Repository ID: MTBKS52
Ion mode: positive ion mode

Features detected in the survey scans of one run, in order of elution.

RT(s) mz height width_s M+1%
693 543.787 3.5e1 5 106
693 529.250 3.5e1 4 -
693 1073.510 2.9e1 7 -
693 461.297 2.7e1 4 -
693 1074.492 2.4e1 4 -
694 553.287 5.2e1 7 -
694 524.769 2.8e1 5 -
694 289.136 1.7e1 9 -
694 309.213 1.6e1 6 -
694 542.784 2.4e1 9 -
695 573.241 3.0e1 7 -
695 574.262 2.8e1 3 -
695 289.629 1.9e1 6 -
695 1081.518 1.8e1 4 -
695 615.269 1.7e1 5 -
695 548.299 6.6e1 6 43
695 571.254 3.7e1 4 -
695 547.796 3.3e1 8 -
695 576.264 2.3e1 10 -
696 545.787 5.8e1 7 -
696 287.633 5.5e1 5 -
696 619.261 5.0e1 12 -
696 1040.698 3.2e1 2 -
696 575.267 2.4e1 4 -
696 1085.549 1.7e1 3 -
696 497.311 6.6e1 4 -
696 568.233 6.5e1 7 -
696 288.631 4.4e1 5 36
696 596.307 3.1e1 3 -
696 581.300 2.3e1 6 -
696 288.131 2.1e1 4 -
696 130.974 1.7e1 7 -
696 805.468 1.6e1 6 -
697 611.245 2.2e1 8 -
697 597.308 5.8e1 14 -
697 568.240 5.7e1 4 -
697 633.209 5.2e1 15 -
697 573.250 2.4e1 7 -
697 184.988 2.4e1 8 -
697 572.240 1.8e1 6 -
698 569.241 6.0e1 11 -
698 113.016 1.8e1 17 -
698 561.381 4.1e1 5 -
698 182.970 3.2e1 4 -
699 547.376 5.4e1 6 -
699 635.208 4.9e1 13 -
699 544.282 4.8e1 5 -
699 355.280 3.0e1 4 -
699 634.220 2.5e1 5 -
699 130.970 2.1e1 8 -
699 309.208 2.0e1 4 -
699 539.298 3.6e1 4 -
699 286.126 2.6e1 9 -
699 407.194 2.6e1 8 -
699 511.265 2.3e1 7 -
699 423.279 2.1e1 3 -
700 516.319 1.7e1 4 -
700 801.451 1.7e1 4 -
700 800.435 1.5e1 6 99
700 113.967 5.6e1 47 -
700 140.998 1.6e1 6 -
701 561.389 3.5e1 3 -
701 492.311 2.1e1 5 -
701 309.214 2.8e1 6 -
701 128.953 2.6e1 4 -
702 158.006 1.7e1 16 -
703 141.962 4.3e1 4 -
705 524.293 2.5e1 6 -
705 598.301 1.6e1 5 -
706 280.238 3.4e1 4 -
706 223.993 2.6e1 4 -
707 141.000 2.2e1 4 -
707 184.991 4.7e1 13 -
707 113.019 1.9e1 6 -
708 130.974 1.9e1 3 -
708 128.957 2.6e1 5 -
709 280.242 2.8e1 9 -
709 154.994 2.4e1 3 -
709 560.189 2.1e1 4 -
709 165.992 2.0e1 3 -
709 261.223 1.6e1 4 -
709 497.354 6.3e1 7 -
709 336.269 3.5e1 9 -
710 130.969 1.9e1 4 -
711 524.305 2.6e1 5 -
711 529.260 2.3e1 6 -
712 472.253 1.9e1 3 -
712 112.519 2.4e1 8 -
712 560.194 2.4e1 8 -
713 454.300 5.9e1 2 -
713 508.279 2.7e1 6 -
713 165.989 1.8e1 4 -
713 504.270 2.0e1 10 -
714 141.001 1.8e1 2 -
715 143.963 3.0e1 18 -
715 223.991 2.1e1 6 -
716 158.965 7.3e1 28 -
716 471.255 7.0e1 15 33
716 490.269 5.0e1 12 -
716 572.439 4.2e1 9 -
716 616.464 2.8e1 6 -
717 508.288 2.3e1 6 -
717 465.261 1.7e1 6 -
718 137.970 1.6e1 4 -
719 182.974 3.9e1 11 -
719 291.257 5.6e1 3 -
719 498.403 3.8e1 8 -
719 322.300 3.3e1 8 -
719 223.988 2.7e1 6 -
719 542.431 2.1e1 8 -
720 241.888 2.2e1 4 -
720 402.294 4.8e1 5 -
720 441.369 3.8e1 8 -
720 184.992 3.7e1 3 -
721 352.310 3.2e1 8 -
721 529.417 2.3e1 8 -
721 292.268 1.6e1 4 -
722 423.331 5.0e1 3 -
722 291.260 4.4e1 5 -
722 485.398 3.5e1 3 -
722 572.447 3.3e1 3 -
722 415.317 2.8e1 6 -
722 511.399 1.9e1 4 -
722 393.331 1.7e1 7 -
723 411.357 2.4e1 8 -
724 423.339 6.2e1 10 -
724 331.290 2.3e1 9 -
724 130.973 1.8e1 2 -
724 528.417 7.1e1 10 26
724 446.326 2.5e1 5 -
724 381.346 2.2e1 4 -
725 415.307 4.4e1 4 -
725 489.341 3.2e1 5 -
725 467.362 2.9e1 10 -
725 184.989 4.4e1 9 -
725 456.313 3.5e1 6 -
725 468.380 2.7e1 6 -
726 141.967 5.3e1 5 -
726 291.256 3.9e1 3 -
726 358.270 2.6e1 10 -
726 597.310 7.1e1 15 -
727 140.999 2.6e1 10 -
727 397.341 2.9e1 9 -
728 415.314 3.5e1 9 28
728 523.295 2.0e1 4 -
728 182.966 3.7e1 3 -
728 275.631 2.4e1 9 -
729 436.293 3.6e1 6 -
729 143.965 3.1e1 12 -
729 596.272 1.7e1 5 -
729 598.296 3.4e1 6 -
729 296.149 3.3e1 9 -
729 651.236 2.0e1 6 -
730 545.389 2.7e1 24 -
731 349.299 4.4e1 11 -
731 182.970 4.2e1 3 -
731 481.328 1.6e1 5 -
731 101.074 1.6e1 6 -
731 141.964 5.1e1 12 -
731 262.149 1.8e1 3 -
732 337.279 3.0e1 7 -
732 276.638 1.8e1 6 -
732 619.286 1.6e1 3 -
733 297.143 3.0e1 7 -
733 112.519 2.5e1 16 -
733 113.017 2.5e1 35 -
733 598.306 3.6e1 5 -
733 223.997 2.9e1 5 -
733 276.632 1.9e1 5 -
734 371.283 3.6e1 7 -
734 480.321 3.2e1 3 -
734 158.007 1.7e1 8 -
734 561.291 1.7e1 6 -
735 186.972 3.8e1 5 -
735 139.995 4.6e1 5 -
737 143.965 3.3e1 6 -
737 182.974 4.5e1 7 -
737 115.967 3.3e1 63 -
738 241.892 2.1e1 12 -
738 371.278 2.0e1 6 -
739 141.000 2.7e1 12 -
739 137.969 1.7e1 5 -
740 335.267 3.4e1 9 -
740 128.955 2.6e1 17 -
740 100.013 1.6e1 12 -
741 139.991 5.9e1 19 -
742 112.971 1.6e1 8 -
743 241.896 1.9e1 4 -
743 130.972 1.7e1 19 -
743 349.305 1.6e1 8 -
745 113.966 4.8e1 18 -
745 113.967 4.8e1 40 -
745 357.304 2.0e1 3 -
746 140.960 1.8e1 3 -
746 141.963 6.3e1 7 -
747 143.965 3.6e1 17 -
747 140.998 2.9e1 5 -
748 241.891 2.4e1 7 -
748 101.073 1.8e1 12 -
748 539.323 2.0e1 4 -
748 145.957 1.6e1 4 -
749 433.238 1.7e1 8 -
749 141.002 2.7e1 5 -
750 512.414 2.2e1 6 -
750 517.370 1.7e1 4 -
751 223.997 3.4e1 5 -
751 137.967 1.8e1 5 -
751 337.273 1.6e1 7 -
752 263.246 2.4e1 7 29
752 512.423 3.2e1 5 -
752 355.288 2.6e1 8 -
753 288.639 2.7e1 10 -
753 149.029 2.4e1 4 -
753 140.956 1.7e1 4 -
754 139.990 5.8e1 8 -
754 289.642 2.4e1 10 -
754 556.453 2.1e1 4 -
755 139.993 6.8e1 24 -
755 154.971 3.1e1 4 -
755 556.443 1.9e1 9 -
756 182.971 4.6e1 6 -
757 130.970 1.6e1 7 -
758 473.349 2.8e1 3 -
758 165.988 2.3e1 12 -
758 128.954 2.1e1 11 -
758 158.007 2.0e1 5 -
758 141.965 5.4e1 8 -
759 468.394 3.7e1 12 -
759 137.967 1.8e1 5 -
760 241.891 2.8e1 8 -
760 186.977 3.7e1 4 -
761 113.017 2.6e1 22 -
761 546.334 2.1e1 4 -
762 141.987 3.0e1 3 -
763 111.522 4.8e1 67 -
763 223.994 3.4e1 15 -
763 184.989 5.0e1 19 -
763 424.361 2.4e1 6 -
763 100.013 1.8e1 8 -
764 241.890 3.3e1 17 -
764 223.998 2.8e1 5 -
764 141.962 5.2e1 4 -
764 451.374 1.6e1 10 -
765 145.962 1.8e1 7 -
765 429.325 5.7e1 12 -
765 545.389 1.9e1 7 -
766 156.992 1.6e1 7 -
767 143.964 3.8e1 17 -
767 165.991 2.5e1 9 -
768 243.892 1.8e1 5 -
768 186.972 4.3e1 4 -
768 424.369 2.6e1 13 -
769 140.962 1.6e1 4 -
769 471.252 3.9e1 10 -
769 165.991 2.5e1 9 -
770 565.210 2.2e1 5 -
770 489.268 4.4e1 15 -
770 563.211 2.2e1 5 -
770 408.370 1.9e1 6 -
771 338.281 4.4e1 5 -
771 531.280 2.2e1 8 -
771 512.421 2.0e1 7 -
772 141.964 5.5e1 8 -
772 509.290 5.2e1 11 -
772 113.020 1.6e1 3 -
772 115.968 2.9e1 20 -
772 394.358 1.9e1 10 -
773 385.297 3.3e1 3 -
774 468.394 2.3e1 4 -
774 115.968 2.9e1 20 -
775 182.971 4.8e1 14 -
775 562.206 1.6e1 6 -
776 223.993 3.0e1 2 -
776 335.261 4.4e1 6 -
776 154.989 3.1e1 6 -
776 471.262 2.9e1 4 -
776 385.301 2.8e1 3 -
776 491.274 2.6e1 6 -
777 141.960 5.7e1 4 -
777 429.328 1.9e1 3 -
777 547.352 2.7e1 3 -
777 313.909 1.6e1 13 -
778 145.958 1.7e1 3 -
779 812.474 2.2e1 6 -
779 719.365 1.8e1 3 -
779 509.298 4.8e1 16 -
779 550.423 3.4e1 4 -
779 271.093 2.4e1 4 -
779 531.275 1.6e1 5 -
780 510.356 5.3e1 7 33
780 580.337 3.1e1 3 -
780 464.226 4.6e1 14 -
780 145.955 2.6e1 6 -
780 901.492 2.0e1 7 80
781 742.489 3.8e1 5 -
781 927.439 3.0e1 9 -
781 747.427 3.0e1 5 -
781 929.453 1.7e1 7 -
782 335.266 5.0e1 7 -
782 678.490 2.1e1 4 -
783 532.412 7.0e1 6 29
783 588.376 5.2e1 8 53
783 622.379 4.7e1 7 41
783 497.318 3.2e1 9 -
783 693.466 4.2e1 13 46
783 466.720 3.3e1 13 -
783 749.429 1.7e1 6 -
783 271.191 1.6e1 3 -
784 466.222 6.0e1 13 59
784 874.521 5.4e1 7 -
784 115.971 2.9e1 13 -
784 165.992 2.2e1 9 -
784 128.953 1.7e1 23 -
784 712.482 6.2e1 8 -
784 891.565 4.9e1 7 -
784 115.967 2.4e1 4 -
784 829.454 1.8e1 4 -
784 391.182 1.7e1 3 -
785 747.446 2.8e1 6 -
785 926.440 2.3e1 4 -
785 595.313 4.1e1 4 -
785 590.425 1.7e1 5 -
786 335.162 2.5e1 3 -
786 464.719 2.0e1 7 -
786 447.230 1.8e1 6 -
786 140.995 3.0e1 4 -
787 595.301 4.2e1 7 -
787 547.407 1.6e1 3 -
787 335.261 3.2e1 4 -
788 546.396 4.9e1 8 -
788 447.230 1.8e1 6 -
788 712.486 3.7e1 4 -
788 596.304 1.7e1 5 -
789 891.554 3.0e1 6 -
789 141.990 2.7e1 6 -
790 353.277 4.4e1 8 -
790 243.890 2.1e1 10 -
790 526.436 1.8e1 5 -
792 184.991 5.6e1 40 -
792 140.997 4.0e1 4 -
792 100.014 1.9e1 23 -
792 354.278 1.7e1 4 -
793 158.967 3.6e1 16 -
793 154.974 2.7e1 6 -
793 241.889 2.9e1 16 -
793 313.916 1.7e1 6 -
794 143.965 5.0e1 30 -
795 497.326 1.8e1 3 -
795 141.000 3.5e1 5 -
796 774.511 3.1e1 9 -
796 165.989 2.8e1 14 -
797 154.979 3.2e1 4 -
797 243.894 2.5e1 10 -
798 145.957 2.1e1 7 -
798 140.961 2.0e1 7 -
798 779.451 2.1e1 9 -
799 186.976 4.4e1 6 -
799 241.892 4.4e1 18 -
799 223.995 4.9e1 25 -
800 184.989 5.2e1 3 16
800 463.309 1.6e1 5 -
802 261.225 4.7e1 6 -
802 709.455 2.4e1 5 -
802 545.395 5.3e1 9 -
802 261.229 4.7e1 7 -
802 137.971 1.9e1 6 -
803 182.970 6.5e1 19 -
803 779.463 3.0e1 6 -
803 407.195 1.7e1 5 -
803 546.390 2.3e1 7 -
804 243.891 1.9e1 5 -
804 482.407 1.8e1 9 -
804 409.193 1.8e1 6 -
805 113.968 4.9e1 72 -
806 774.503 3.0e1 6 -
806 165.989 2.5e1 8 -
806 474.273 2.4e1 5 -
806 140.957 1.5e1 5 -
807 536.192 2.1e1 6 -
807 337.283 6.4e1 7 -
807 143.966 3.9e1 9 -
808 448.259 2.7e1 4 -
808 540.197 2.1e1 5 -
808 537.191 3.7e1 4 -
808 270.099 3.0e1 6 -
808 565.207 2.2e1 5 -
809 529.403 4.4e1 3 -
809 141.990 3.1e1 9 -
809 101.071 2.1e1 5 -
810 538.194 1.8e1 3 -
810 448.264 3.7e1 6 -
810 510.291 3.3e1 5 -
810 178.990 1.7e1 5 -
811 464.214 3.9e1 11 -
811 115.968 3.1e1 51 -
811 443.345 2.8e1 14 -
811 284.920 1.6e1 6 -
812 143.964 4.3e1 3 -
812 271.102 1.9e1 5 -
812 290.614 4.7e1 8 33
